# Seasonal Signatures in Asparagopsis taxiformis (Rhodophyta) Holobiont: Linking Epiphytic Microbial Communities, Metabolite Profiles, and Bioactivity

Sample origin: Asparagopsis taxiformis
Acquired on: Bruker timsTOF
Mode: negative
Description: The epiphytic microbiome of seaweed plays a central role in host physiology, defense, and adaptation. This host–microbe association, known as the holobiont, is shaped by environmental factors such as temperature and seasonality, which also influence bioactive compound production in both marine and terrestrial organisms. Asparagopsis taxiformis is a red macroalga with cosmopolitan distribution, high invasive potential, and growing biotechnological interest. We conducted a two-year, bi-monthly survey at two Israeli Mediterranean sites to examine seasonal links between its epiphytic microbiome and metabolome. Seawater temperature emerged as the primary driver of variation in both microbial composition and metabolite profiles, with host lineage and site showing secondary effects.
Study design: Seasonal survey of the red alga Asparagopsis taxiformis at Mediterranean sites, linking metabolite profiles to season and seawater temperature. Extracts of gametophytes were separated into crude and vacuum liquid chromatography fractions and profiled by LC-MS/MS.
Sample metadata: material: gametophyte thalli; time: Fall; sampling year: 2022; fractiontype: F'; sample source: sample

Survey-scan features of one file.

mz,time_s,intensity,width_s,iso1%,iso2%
140.9194,30,1.6e4,11,-,-
202.8985,30,1.6e4,7,-,-
401.7845,30,1.6e4,7,-,-
164.9194,30,1.6e4,7,-,-
302.8339,30,1.6e4,7,-,-
148.9244,30,1.5e4,5,-,-
270.8258,30,1.5e4,5,-,-
399.7863,30,1.5e4,7,-,-
204.8966,30,1.5e4,7,-,-
326.8339,30,1.5e4,5,-,-
392.7488,30,1.3e4,5,-,-
388.7518,30,1.3e4,5,-,-
402.7684,30,1.3e4,7,-,-
166.9173,30,1.3e4,5,-,-
240.9005,30,1.2e4,5,-,-
406.6785,30,1.2e4,5,-,-
115.0037,30,1.2e4,9,-,-
112.9874,30,1.2e4,7,-,-
210.9251,30,1.2e4,7,-,-
400.7704,30,1.1e4,7,-,-
206.9300,30,1.1e4,7,-,-
324.8369,30,1.1e4,5,-,-
208.9279,30,1.0e4,7,-,-
304.8043,30,9.7e3,5,-,-
204.9138,30,9.0e3,7,-,-
206.9118,30,8.2e3,9,-,-
288.8361,30,7.7e3,7,-,-
266.9336,30,7.3e3,9,-,-
356.8274,30,6.5e3,7,-,-
158.9937,30,6.4e3,7,-,-
124.9886,30,6.0e3,7,-,-
157.0141,30,5.9e3,9,-,-
268.8957,30,5.9e3,5,-,-
320.8096,30,5.9e3,9,-,-
234.9072,30,5.6e3,7,-,-
220.8294,32,3.9e5,5,-,-
324.7543,32,1.7e5,7,-,-
326.7523,32,1.7e5,7,-,-
332.7284,32,9.7e4,7,-,-
334.7262,32,9.5e4,7,-,-
292.8145,32,6.6e4,5,-,-
290.8163,32,6.5e4,5,-,-
520.5891,32,6.4e4,7,-,-
522.5869,32,6.1e4,7,-,-
322.7564,32,5.7e4,5,-,-
328.7503,32,5.6e4,7,-,-
103.0038,32,3.9e4,11,-,-
518.5911,32,3.4e4,7,-,-
250.7538,32,3.3e4,7,-,-
252.7517,32,3.1e4,7,-,-
524.5851,32,2.9e4,7,-,-
438.6663,32,2.7e4,7,-,-
402.8496,32,2.6e4,7,-,-
252.8331,32,2.4e4,7,-,-
266.8177,32,2.0e4,7,-,-
306.9462,32,2.0e4,5,-,-
308.9443,32,1.8e4,5,-,-
266.8326,32,1.6e4,7,-,-
187.0979,32,1.5e4,5,-,-
404.8475,32,1.5e4,7,-,-
400.8513,32,1.4e4,7,-,-
250.8352,32,1.4e4,7,-,-
254.8308,32,1.4e4,7,-,-
356.8443,32,1.2e4,17,-,-
394.7220,32,9.6e3,7,-,-
478.6370,32,9.6e3,7,-,-
358.8417,32,8.9e3,7,-,-
304.8315,32,8.5e3,7,-,-
396.7194,32,7.2e3,5,-,-
354.8464,32,7.2e3,13,-,-
402.8159,32,5.7e3,7,-,-
286.7399,34,5.3e5,5,-,-
284.7420,34,2.7e5,5,-,-
288.7379,34,2.5e5,5,-,-
278.7165,34,1.8e4,6,-,-
134.9857,34,1.7e4,9,-,-
280.7146,34,1.6e4,9,-,-
216.8008,34,1.2e4,9,-,-
312.8234,34,1.0e4,21,-,-
444.6256,34,1.0e4,7,-,-
228.8330,34,7.8e3,9,-,-
136.9827,34,6.1e3,7,-,-
200.8382,36,3.7e4,18,-,-
180.9332,36,2.5e4,13,-,-
178.9350,36,2.4e4,13,-,-
198.8404,36,2.0e4,17,-,-
284.8229,36,2.0e4,7,-,-
202.8362,36,1.8e4,17,-,-
228.8135,36,1.7e4,13,-,-
230.8115,36,1.6e4,13,-,-
201.0258,36,1.5e4,14,19,-
282.8254,36,1.2e4,9,-,-
466.7671,36,1.1e4,14,-,-
286.8214,36,1.1e4,6,-,-
238.9061,36,8.9e3,11,-,-
236.9078,36,8.6e3,13,-,-
292.7648,36,8.0e3,6,-,-
258.8117,36,6.4e3,7,-,-
126.9051,37,1.3e6,27,-,-
380.7145,37,9.5e5,17,-,-
174.9926,37,3.5e4,18,-,-
271.8443,37,1.3e4,7,-,-
374.9927,37,8.3e3,12,-,-
132.9820,37,8.1e3,11,-,-
173.0135,37,8.0e3,25,-,-
226.8311,37,7.3e3,69,-,-
247.9792,37,6.5e3,7,-,-
217.0035,39,1.9e5,26,7,-
202.9879,39,1.9e4,15,-,-
390.6622,39,5.8e3,15,-,-
217.8470,44,1.6e4,18,-,-
213.8512,44,1.5e4,18,-,-
276.7997,46,8.4e4,49,-,-
215.8491,46,3.2e4,18,-,-
372.8237,46,7.7e3,21,-,-
168.9467,46,7.6e3,20,-,-
261.8393,47,3.7e4,13,-,-
263.8355,47,3.3e4,14,-,-
436.6498,47,9.9e3,22,-,-
438.6504,49,1.8e4,24,-,-
214.8940,50,1.2e5,18,5,26
212.8964,50,9.0e4,18,5,-
440.6460,50,6.9e3,29,-,-
309.8239,51,1.8e4,17,-,-
258.8439,53,1.2e6,30,4,50
256.8459,53,6.2e5,30,4,-
120.9118,53,1.5e4,35,-,-
118.9139,55,1.8e4,30,-,-
188.9056,62,1.1e4,68,-,-
286.8218,106,6.5e3,9,-,-
282.8256,106,6.1e3,9,-,-
284.8234,107,1.2e4,9,-,-
326.7258,124,6.8e3,37,-,-
328.7235,130,7.8e3,35,-,-
160.8432,131,7.8e3,37,-,-
146.9493,133,1.4e4,38,-,-
252.7521,202,1.5e4,147,-,-
248.7561,216,6.0e3,135,-,-
250.7541,220,1.5e4,146,-,-
190.8989,224,7.3e3,98,-,-
192.8969,232,7.2e3,101,-,-
274.8211,235,1.0e4,28,-,-
372.8233,241,9.0e3,31,-,-
238.8853,279,9.1e3,31,-,-
112.9880,281,3.1e4,19,6,-
304.9324,281,2.3e4,10,11,-
366.7473,283,8.1e3,37,-,-
364.7493,284,7.8e3,25,-,-
179.0352,285,1.6e4,9,9,-
286.7404,285,9.6e3,18,-,-
436.7531,286,1.2e4,10,-,-
434.7551,286,1.1e4,10,-,-
430.8286,298,3.2e4,11,10,-
324.7276,302,5.6e3,29,-,-
328.7234,304,2.0e4,31,-,-
326.7257,304,1.8e4,29,-,-
402.8338,304,1.4e4,9,-,-
330.7212,305,1.0e4,31,-,-
692.5091,305,8.0e3,9,-,-
472.7706,305,7.7e3,7,-,-
474.7686,305,6.7e3,9,-,-
690.5114,307,6.5e3,8,-,-
346.7388,313,7.0e3,9,-,-
611.5817,314,1.4e4,7,-,-
609.5835,314,1.0e4,7,-,-
613.5798,314,9.2e3,7,-,-
239.0780,315,1.5e4,33,19,-
516.6795,315,5.9e3,11,-,-
394.7250,318,1.2e4,7,-,-
392.7268,319,6.2e3,6,-,-
396.7232,319,5.6e3,7,-,-
448.6452,321,7.3e3,9,-,-
450.6429,321,6.3e3,6,-,-
540.5436,323,5.9e3,8,-,-
478.7460,324,1.1e4,10,-,-
476.7485,324,8.2e3,9,-,-
480.7441,324,6.4e3,9,-,-
538.5454,324,6.4e3,8,-,-
418.1999,325,4.8e4,8,26,-
162.8411,325,3.9e4,74,-,-
160.8431,326,8.3e4,62,-,-
482.6732,328,4.9e4,7,-,-
480.6752,328,3.4e4,7,-,-
484.6710,328,3.4e4,6,-,-
236.1055,328,3.1e4,7,13,-
486.6695,328,9.3e3,7,-,-
478.6771,328,8.5e3,7,-,-
157.1234,328,7.2e3,10,-,-
293.1759,330,7.4e4,7,20,-
182.8252,330,2.1e4,187,-,-
221.1549,330,1.7e4,7,-,-
184.8231,330,1.1e4,178,-,-
460.6709,330,8.1e3,7,-,-
158.8451,331,4.2e4,63,-,-
530.6596,331,1.8e4,6,-,-
528.6619,331,1.8e4,7,-,-
368.6770,331,1.6e4,65,-,-
180.8272,331,1.0e4,189,-,-
164.0718,331,8.4e3,7,-,-
526.6642,331,6.9e3,6,-,-
